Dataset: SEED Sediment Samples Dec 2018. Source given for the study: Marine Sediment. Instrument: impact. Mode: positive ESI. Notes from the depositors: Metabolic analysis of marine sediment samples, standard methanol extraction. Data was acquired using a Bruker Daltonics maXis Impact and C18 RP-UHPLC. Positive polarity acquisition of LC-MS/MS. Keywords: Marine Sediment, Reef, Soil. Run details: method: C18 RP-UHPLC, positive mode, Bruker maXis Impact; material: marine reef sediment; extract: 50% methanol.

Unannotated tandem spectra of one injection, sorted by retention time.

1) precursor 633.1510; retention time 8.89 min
**large [over 25%]** 633.1510
**medium [5 to 25%]** 226.9507
**small [up to 5%]** 158.9633 / 226.8775 / 266.9985 / 282.0504 / 294.8617 / 299.0586 / 301.0608 / 329.2358 / 343.0165 / 355.0706 / 356.0693 / 357.0674 / 429.3353 / 430.3331 / 631.4001

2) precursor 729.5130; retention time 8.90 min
**large [over 25%]** 729.5137
**small [up to 5%]** 200.9513 / 307.2551 / 329.2421 / 388.8490 / 456.8383 / 664.9405 / 685.4290 / 727.5107

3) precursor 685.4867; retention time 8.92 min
**large [over 25%]** 685.4868
**small [up to 5%]** 128.9529 / 200.9501 / 216.9203 / 218.9232 / 226.9526 / 620.4221 / 683.9272

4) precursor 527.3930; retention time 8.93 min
**large [over 25%]** 527.3900
**medium [5 to 25%]** 158.9658 / 184.8896 / 190.9216 / 200.9489 / 252.8703 / 525.2850

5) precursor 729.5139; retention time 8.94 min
**large [over 25%]** 158.9637 / 226.9507 / 320.8652 / 388.8516 / 729.5046
**medium [5 to 25%]** 200.9430 / 252.8766 / 329.2395 / 681.4257 / 685.4408 / 726.1225 / 727.4876

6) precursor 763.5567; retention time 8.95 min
**large [over 25%]** 763.5560
**medium [5 to 25%]** 90.9766 / 216.9221 / 226.9510 / 352.9004
**small [up to 5%]** 158.9620 / 200.9488 / 218.9203 / 284.9100 / 362.9178 / 420.8828 / 730.4867 / 739.7969

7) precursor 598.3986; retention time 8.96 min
**large [over 25%]** 200.9498 / 598.4017
**medium [5 to 25%]** 90.9755 / 158.9633 / 190.9240 / 226.9509 / 312.3234 / 596.3771 / 596.5867 / 596.8814
**small [up to 5%]** 336.9314

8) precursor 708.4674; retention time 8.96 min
**large [over 25%]** 200.9520 / 708.4685
**medium [5 to 25%]** 80.9476 / 158.9624 / 216.9225 / 226.9544 / 232.9120 / 310.9272 / 320.8647 / 706.4436
**small [up to 5%]** 174.9518 / 242.9365 / 651.4175 / 705.4573

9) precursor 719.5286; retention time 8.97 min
**large [over 25%]** 719.5276
**small [up to 5%]** 90.9759 / 158.9648 / 174.9518 / 200.9537 / 226.9480 / 242.9455 / 252.8737 / 310.9242 / 320.8673 / 378.9131 / 686.4573 / 695.7807 / 715.9687

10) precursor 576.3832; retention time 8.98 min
**large [over 25%]** 574.3693 / 574.8724 / 576.3843
**medium [5 to 25%]** 90.9753 / 184.8923 / 216.9258

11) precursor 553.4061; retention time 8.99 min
**large [over 25%]** 216.9242 / 226.9494 / 550.6337 / 551.6326 / 553.4091
**medium [5 to 25%]** 140.0660 / 158.9636 / 184.8902 / 242.8450

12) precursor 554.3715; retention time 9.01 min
**large [over 25%]** 551.6269 / 552.3579 / 552.8555 / 554.3766
**medium [5 to 25%]** 90.9760 / 158.9638 / 184.8918 / 200.9523 / 216.9214 / 218.9198 / 226.9510 / 242.8456 / 550.6238 / 552.6423
